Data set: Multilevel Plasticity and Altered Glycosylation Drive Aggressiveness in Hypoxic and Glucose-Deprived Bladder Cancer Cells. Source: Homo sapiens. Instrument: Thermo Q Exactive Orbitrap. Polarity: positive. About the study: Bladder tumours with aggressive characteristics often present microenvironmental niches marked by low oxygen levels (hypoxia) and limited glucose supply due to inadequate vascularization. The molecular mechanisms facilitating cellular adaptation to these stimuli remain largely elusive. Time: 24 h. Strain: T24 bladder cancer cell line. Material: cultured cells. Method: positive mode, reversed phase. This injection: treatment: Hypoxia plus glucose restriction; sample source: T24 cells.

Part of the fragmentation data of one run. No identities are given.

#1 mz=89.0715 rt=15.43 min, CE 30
72.045 100
89.071 7

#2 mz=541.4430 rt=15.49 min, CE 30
69.070 20
81.071 38
95.086 41
109.101 30
165.008 26
432.023 22
450.379 20
519.569 22
541.442 100

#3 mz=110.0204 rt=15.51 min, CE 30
70.041 17
74.999 14
77.999 9
87.005 100

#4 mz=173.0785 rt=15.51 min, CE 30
60.085 20
76.022 17
103.033 73
126.934 17
132.081 100
165.028 42

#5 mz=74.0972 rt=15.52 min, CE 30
74.061 1
74.097 100

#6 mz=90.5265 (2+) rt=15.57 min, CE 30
56.966 100
58.505 9
67.511 11
70.014 3
70.066 2
72.082 17
76.516 2
79.019 4
142.362 2
165.022 4

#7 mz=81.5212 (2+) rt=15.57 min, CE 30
56.966 100
65.994 50
67.511 11
73.383 10
79.561 9
79.925 9
121.365 11
126.715 10
135.579 10
148.629 10

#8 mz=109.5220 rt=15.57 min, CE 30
65.993 3
71.941 5
72.938 5
74.998 9
77.002 1
77.999 26
86.007 4
87.005 100
96.010 3

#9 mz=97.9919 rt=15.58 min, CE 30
56.943 3
56.966 64
65.993 5
71.941 12
72.938 22
74.998 23
77.999 13
84.004 3
86.007 3
87.005 100

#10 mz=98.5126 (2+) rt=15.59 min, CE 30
56.966 46
71.941 9
72.938 22
74.998 16
78.000 17
86.506 16
87.005 76
112.967 22
113.964 100
131.974 19

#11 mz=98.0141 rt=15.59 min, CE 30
56.966 58
65.993 4
71.941 11
72.938 21
74.998 19
77.999 21
84.004 5
86.007 5
87.005 100
96.010 2

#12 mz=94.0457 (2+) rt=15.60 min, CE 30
59.522 9
62.025 12
62.525 2
71.030 100
71.530 14
72.029 5
80.035 9
82.015 5
82.538 3
100.025 5

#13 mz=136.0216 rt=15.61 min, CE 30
109.011 1
136.022 100

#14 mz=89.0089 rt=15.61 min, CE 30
72.045 100
72.938 3
74.998 2
87.005 2

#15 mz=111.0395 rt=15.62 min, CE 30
56.966 44
70.013 19
70.943 13
77.999 20
79.019 60
87.005 100
88.005 74
88.024 18
89.003 13
97.010 29

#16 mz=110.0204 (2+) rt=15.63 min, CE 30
72.938 6
74.998 4
78.000 23
86.506 14
87.005 100
87.507 5
96.010 3
112.967 12
113.964 77
131.975 13

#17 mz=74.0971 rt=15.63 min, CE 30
74.061 17
74.097 100

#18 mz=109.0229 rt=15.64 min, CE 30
65.993 3
71.941 6
72.938 5
74.998 11
77.002 3
77.999 21
86.007 14
87.005 100
96.010 4
98.014 1

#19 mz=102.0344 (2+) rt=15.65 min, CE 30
56.966 100
58.506 11
60.987 31
67.511 13
70.013 19
74.097 10
78.998 13
79.019 33
88.024 9
97.008 7

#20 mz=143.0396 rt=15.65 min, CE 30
60.987 68
70.013 1
78.998 18
84.960 10
97.008 4
102.014 67
120.024 100

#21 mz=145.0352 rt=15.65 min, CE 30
60.987 22
62.930 35
78.998 6
84.961 2
103.956 62
104.009 29
120.024 3
121.967 55
122.020 100
131.962 4

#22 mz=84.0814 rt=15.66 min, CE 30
53.003 45
56.966 48
71.953 100
72.029 46

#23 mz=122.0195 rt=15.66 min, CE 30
56.966 37
60.987 2
61.008 6
62.930 2
70.013 35
78.998 2
79.019 100
88.024 30
104.009 1
122.019 7

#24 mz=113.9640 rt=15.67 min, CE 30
62.025 4
69.071 3
71.030 38
71.941 3
72.938 100
79.055 8
82.014 2
91.002 8
96.081 4
113.965 3

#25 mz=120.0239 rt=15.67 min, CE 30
60.987 89
76.999 1
78.998 48
86.004 3
91.055 1
97.008 25
102.013 42
120.024 100

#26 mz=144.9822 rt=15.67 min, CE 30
60.987 23
62.930 26
78.998 6
84.960 10
103.956 51
104.009 28
120.024 6
121.966 42
122.020 100
131.962 4

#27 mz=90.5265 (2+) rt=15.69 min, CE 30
56.966 100
58.505 14
67.511 15
70.013 3
72.082 12
73.049 7
76.516 8
79.019 4
88.024 3
119.686 2

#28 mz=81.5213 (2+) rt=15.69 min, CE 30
52.953 7
56.966 100
63.007 11
65.994 96
67.511 10
79.055 43
86.750 8
97.372 8
147.497 9
150.881 8

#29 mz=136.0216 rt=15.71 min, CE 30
109.011 2
136.022 100

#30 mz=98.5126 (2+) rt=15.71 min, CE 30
56.966 18
72.938 20
78.000 19
81.071 7
86.506 9
87.005 76
108.959 5
112.967 10
113.964 100
131.975 18

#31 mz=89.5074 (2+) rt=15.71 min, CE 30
56.966 6
72.045 100
72.082 7
72.938 5
73.049 4
74.998 1
87.005 4
108.959 1
113.964 10
131.974 1

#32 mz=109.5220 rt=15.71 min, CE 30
65.993 1
71.941 2
72.938 5
74.998 3
78.000 23
86.007 5
87.005 100
96.010 4

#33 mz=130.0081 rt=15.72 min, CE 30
60.987 4
78.000 20
78.998 13
86.007 4
87.005 100
88.076 4
97.008 13
112.967 12
113.964 47
120.024 5

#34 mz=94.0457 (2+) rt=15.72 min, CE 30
58.999 2
59.522 9
62.025 14
71.030 100
71.530 14
72.029 4
80.035 11
82.014 6
82.538 3
100.025 4

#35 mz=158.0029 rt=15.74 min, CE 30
63.003 21
78.998 51
96.972 14
97.008 17
98.976 10
99.935 16
106.993 100
111.969 10
125.003 43
135.023 10

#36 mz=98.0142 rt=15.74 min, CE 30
56.966 23
65.993 2
71.941 7
72.938 27
74.998 8
78.000 27
86.007 5
87.005 100
90.948 2
96.010 2

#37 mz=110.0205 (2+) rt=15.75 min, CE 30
72.938 6
77.501 3
77.999 23
86.506 11
87.005 100
87.506 5
96.010 4
112.967 9
113.964 76
131.974 16

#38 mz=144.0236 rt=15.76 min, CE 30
60.987 60
78.998 25
84.960 52
97.008 13
102.014 37
103.956 10
120.024 100
121.027 11
121.967 10
122.020 19

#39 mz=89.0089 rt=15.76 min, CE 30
72.045 100
72.938 4
74.998 2
87.005 4

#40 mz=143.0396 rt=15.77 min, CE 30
60.987 66
78.998 18
84.961 6
97.008 2
102.014 80
103.851 1
120.024 100

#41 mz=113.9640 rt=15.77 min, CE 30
69.071 3
71.030 16
71.941 2
72.938 100
79.055 9
80.035 1
90.948 2
91.002 2
96.082 2
113.964 4

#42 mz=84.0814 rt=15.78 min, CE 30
53.003 21
56.966 32
63.911 14
71.953 68
72.029 100

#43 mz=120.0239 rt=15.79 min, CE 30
60.987 98
76.999 2
78.998 49
79.022 2
86.004 2
91.055 3
97.008 22
102.014 57
118.032 1
120.024 100

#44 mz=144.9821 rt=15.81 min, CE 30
60.987 22
62.930 16
78.998 7
84.960 15
103.956 25
104.009 20
120.024 7
121.028 4
121.966 33
122.020 100

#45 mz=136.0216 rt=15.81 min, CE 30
109.011 2
136.022 100

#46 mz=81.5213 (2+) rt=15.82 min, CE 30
56.966 100
63.007 14
65.994 86
67.510 8
71.030 26
76.516 8
79.055 40
108.223 7
129.920 6
162.958 6

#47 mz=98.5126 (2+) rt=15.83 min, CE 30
56.966 15
72.938 22
74.998 6
77.999 17
81.071 9
86.506 7
87.005 86
112.967 9
113.964 100
131.974 15

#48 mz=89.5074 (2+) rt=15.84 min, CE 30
56.966 6
71.941 1
72.045 100
72.082 5
72.938 5
73.049 6
87.005 7
113.964 19
131.975 1
165.013 2

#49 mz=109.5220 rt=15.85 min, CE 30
71.941 1
72.938 5
74.998 3
78.000 24
86.007 4
87.005 100
96.010 4

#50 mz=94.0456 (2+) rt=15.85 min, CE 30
50.517 3
59.522 10
62.025 14
71.030 100
71.530 15
72.029 5
80.035 9
82.014 7
82.538 3
100.025 5

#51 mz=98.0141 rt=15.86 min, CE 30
56.943 3
56.966 15
71.941 7
72.938 27
74.998 8
78.000 22
86.007 3
87.005 100
90.949 3
96.010 4

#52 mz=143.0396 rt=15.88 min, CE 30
60.987 64
78.998 22
84.960 12
97.008 1
102.014 80
112.075 1
120.024 100
122.016 1

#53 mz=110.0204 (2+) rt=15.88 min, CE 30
72.938 7
78.000 23
86.506 8
87.005 100
87.507 6
96.010 4
98.513 3
112.967 7
113.964 80
131.975 16

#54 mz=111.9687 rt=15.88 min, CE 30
56.966 30
69.071 18
70.943 100
70.959 21
71.941 75
79.019 29
88.005 21
88.024 6
89.003 25
98.008 9

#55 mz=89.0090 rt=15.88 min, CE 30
72.045 100
72.938 7
74.998 1
77.999 1
87.005 7

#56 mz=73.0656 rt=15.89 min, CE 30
53.003 6
54.966 3
55.019 3
65.774 3
73.066 100

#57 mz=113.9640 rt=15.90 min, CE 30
62.025 1
69.071 2
71.030 10
71.941 1
72.938 100
79.055 3
90.948 2
96.082 2
113.964 7

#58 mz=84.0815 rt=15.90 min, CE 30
53.003 14
56.966 61
59.989 11
63.023 13
71.953 69
72.029 100

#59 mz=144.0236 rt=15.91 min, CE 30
60.987 56
78.998 26
84.960 79
97.008 13
102.014 35
120.024 100
121.008 10
121.028 9
121.966 7
122.020 19

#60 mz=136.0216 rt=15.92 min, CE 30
95.067 1
109.011 2
136.022 100

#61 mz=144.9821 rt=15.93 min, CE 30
60.987 20
62.930 13
72.938 6
78.998 9
84.960 26
103.956 18
104.009 23
120.024 7
121.967 25
122.020 100

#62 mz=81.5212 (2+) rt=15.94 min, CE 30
53.039 7
56.966 99
58.506 7
63.007 26
65.994 100
67.511 18
71.030 26
79.055 60
113.259 5
145.473 5

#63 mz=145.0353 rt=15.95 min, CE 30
60.987 22
62.930 14
72.938 11
78.998 8
84.960 9
103.956 21
104.009 27
120.024 6
121.967 24
122.020 100

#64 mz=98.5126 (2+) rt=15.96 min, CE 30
56.966 11
72.938 21
78.000 21
81.071 10
86.506 6
87.005 76
108.959 5
112.967 10
113.964 100
131.975 15

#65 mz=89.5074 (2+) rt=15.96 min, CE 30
56.966 8
72.045 100
72.082 4
72.938 8
73.049 4
87.005 12
108.959 5
113.964 24
131.975 4
165.011 2

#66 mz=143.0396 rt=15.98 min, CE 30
60.987 60
78.998 21
84.960 14
97.008 4
102.014 70
120.024 100

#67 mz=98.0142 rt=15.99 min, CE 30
56.943 2
56.966 11
71.941 5
72.938 24
74.998 8
78.000 26
86.007 4
87.005 100
90.948 3
96.010 4

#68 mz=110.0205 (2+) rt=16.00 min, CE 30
72.938 6
77.501 2
77.999 24
86.506 7
87.005 100
87.506 5
96.010 3
112.967 7
113.964 71
131.974 16

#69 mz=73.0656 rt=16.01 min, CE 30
50.582 2
53.003 4
55.055 7
73.066 100

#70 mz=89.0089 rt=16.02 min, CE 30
56.966 3
72.045 100
72.938 7
74.998 2
87.005 6

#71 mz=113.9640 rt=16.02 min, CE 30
69.071 3
71.030 2
71.941 1
72.938 100
79.055 2
90.949 1
113.964 8

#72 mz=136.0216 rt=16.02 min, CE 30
109.011 2
136.022 100

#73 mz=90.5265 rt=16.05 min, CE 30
56.966 100
65.039 1
70.014 4
71.930 1
72.082 4
72.938 8
73.049 6
79.019 12
88.024 2

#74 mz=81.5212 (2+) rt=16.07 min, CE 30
53.040 8
56.966 83
59.522 9
60.959 6
62.024 5
63.007 22
65.994 100
67.511 8
71.030 31
79.055 70

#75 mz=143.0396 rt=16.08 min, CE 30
55.055 1
56.943 1
60.987 56
78.998 18
84.960 20
97.008 7
102.014 58
120.024 100
121.028 1

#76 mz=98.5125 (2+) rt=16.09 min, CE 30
56.966 8
72.938 22
78.000 18
81.071 15
86.506 9
87.005 86
108.959 7
112.967 9
113.964 100
131.975 16

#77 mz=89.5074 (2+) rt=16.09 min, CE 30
56.966 7
72.045 100
72.082 4
72.938 10
73.049 4
87.005 7
108.959 3
112.967 2
113.964 19
131.975 3

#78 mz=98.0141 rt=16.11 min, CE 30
56.943 2
56.966 11
71.941 7
72.938 25
74.998 7
77.999 23
86.007 4
87.005 100
90.948 3
96.010 4

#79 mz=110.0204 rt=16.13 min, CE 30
67.055 1
68.983 1
71.941 2
72.938 6
74.998 2
78.000 22
79.019 2
87.005 100
90.948 1
96.010 4

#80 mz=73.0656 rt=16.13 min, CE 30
53.003 4
54.033 2
55.055 13
58.401 2
62.025 2
71.030 3
73.066 100

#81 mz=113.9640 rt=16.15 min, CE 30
69.071 2
71.941 2
72.938 100
79.055 7
90.948 2
96.081 2
113.964 6

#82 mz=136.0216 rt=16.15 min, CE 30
109.011 2
136.022 100

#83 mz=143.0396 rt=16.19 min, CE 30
60.045 1
60.987 50
72.938 1
78.998 19
84.960 33
97.008 6
102.014 54
120.024 100
121.008 2

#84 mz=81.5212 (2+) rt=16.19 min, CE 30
53.039 21
56.966 91
58.505 5
59.522 7
63.007 26
65.994 100
67.511 7
71.030 35
73.766 6
79.055 96

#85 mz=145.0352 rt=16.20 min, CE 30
55.935 11
60.987 22
62.930 9
72.938 28
84.960 21
103.956 21
104.009 21
121.966 20
122.020 100
128.951 9

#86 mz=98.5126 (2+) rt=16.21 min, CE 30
56.966 9
72.938 22
78.000 16
79.055 7
81.071 23
86.506 8
87.005 85
112.967 11
113.964 100
131.975 18

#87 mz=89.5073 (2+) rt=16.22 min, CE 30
56.966 8
71.930 3
72.045 100
72.082 3
72.938 10
73.049 4
79.019 1
87.005 7
113.964 15
131.975 1

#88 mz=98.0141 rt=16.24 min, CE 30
56.943 2
56.966 9
65.993 2
71.941 6
72.938 23
74.998 9
78.000 24
86.008 3
87.005 100
96.010 4

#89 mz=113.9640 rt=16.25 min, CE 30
69.071 4
71.941 2
72.938 100
79.055 2
90.948 2
96.081 5
113.964 6

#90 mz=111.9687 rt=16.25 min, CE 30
55.055 5
56.966 5
69.071 22
70.943 100
70.959 16
71.941 76
79.019 5
88.005 4
89.003 4
111.969 4

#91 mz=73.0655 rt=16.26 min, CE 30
51.594 1
51.832 2
53.003 4
53.186 2
55.018 2
55.055 15
73.066 100

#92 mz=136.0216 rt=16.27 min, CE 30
109.011 2
136.022 100

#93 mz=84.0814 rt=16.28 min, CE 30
53.003 7
55.055 10
56.966 65
66.003 7
71.953 100
72.029 74
84.082 12

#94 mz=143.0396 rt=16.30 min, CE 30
56.943 1
60.987 45
72.938 2
73.939 1
78.998 18
84.960 31
97.008 9
102.014 46
120.024 100

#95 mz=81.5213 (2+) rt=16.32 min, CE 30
53.039 12
56.966 74
60.959 6
63.007 26
64.015 6
65.994 90
67.511 6
71.030 36
79.055 100
163.056 6

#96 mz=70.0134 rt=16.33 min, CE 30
50.424 7
56.966 100
66.991 8
67.936 9

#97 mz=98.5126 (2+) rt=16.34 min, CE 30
56.966 9
72.938 20
78.000 21
79.055 7
81.071 25
86.506 10
87.005 83
112.967 10
113.964 100
131.975 17

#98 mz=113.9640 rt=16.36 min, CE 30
69.071 2
71.941 2
72.938 100
79.055 5
90.948 2
96.082 2
113.964 6

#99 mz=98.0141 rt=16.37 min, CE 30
56.943 3
56.966 9
71.941 6
72.938 24
74.998 11
78.000 23
81.071 3
86.007 4
87.005 100
96.010 5

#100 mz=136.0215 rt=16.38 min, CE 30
109.011 2
136.022 100
